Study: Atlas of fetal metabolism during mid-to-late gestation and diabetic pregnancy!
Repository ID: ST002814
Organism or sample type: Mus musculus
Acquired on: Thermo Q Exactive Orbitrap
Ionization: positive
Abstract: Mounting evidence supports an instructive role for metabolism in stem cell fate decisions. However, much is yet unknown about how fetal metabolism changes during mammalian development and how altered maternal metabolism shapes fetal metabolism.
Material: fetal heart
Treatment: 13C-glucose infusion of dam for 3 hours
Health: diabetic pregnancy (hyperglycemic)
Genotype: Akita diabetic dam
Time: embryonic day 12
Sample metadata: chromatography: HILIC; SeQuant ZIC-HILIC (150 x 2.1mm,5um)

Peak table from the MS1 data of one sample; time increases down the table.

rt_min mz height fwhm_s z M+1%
17.22 271.0898 8.9e3 187 - -
17.22 234.0893 4.3e3 44 - -
17.28 212.1780 3.7e4 54 - -
17.28 178.9684 1.6e4 143 - -
17.28 353.2060 5.2e3 68 - -
17.28 199.9797 5.1e3 37 - -
17.28 392.2863 4.7e3 88 - -
17.33 340.9148 1.3e4 207 - -
17.33 212.0701 1.2e4 51 - -
17.33 196.9666 9.9e3 207 - -
17.33 278.9273 6.6e3 129 - -
17.33 118.0057 5.8e3 51 - -
17.33 156.9452 5.3e3 45 - -
17.33 82.0142 3.9e3 24 - -
17.40 212.0622 6.0e4 65 - -
17.40 195.9825 2.7e4 194 - -
17.40 124.0411 6.4e3 31 - -
17.40 183.1378 5.8e3 132 - -
17.40 321.9121 5.1e3 58 - -
17.40 220.9372 5.0e3 24 - -
17.40 596.2888 4.9e3 61 - -
17.40 178.9028 4.9e3 71 - -
17.45 162.9288 4.6e4 242 - -
17.45 215.0760 1.4e4 320 - -
17.45 306.9279 9.2e3 146 - -
17.45 138.0548 5.7e3 229 - -
17.45 412.0248 5.4e3 75 - -
17.45 94.0655 4.9e3 37 - -
17.45 272.2578 4.6e3 41 - -
17.45 234.0645 4.5e3 31 - -
17.45 118.0820 4.4e3 41 - -
17.50 203.9555 4.3e4 290 - -
17.50 212.1250 3.9e4 17 - -
17.50 142.0054 3.4e4 183 - -
17.50 296.9255 2.0e4 194 - -
17.50 96.9576 1.5e4 306 - -
17.50 356.0052 1.5e4 283 - -
17.50 214.9388 9.8e3 116 - -
17.50 260.9114 9.8e3 183 - -
17.50 300.9096 6.7e3 58 - -
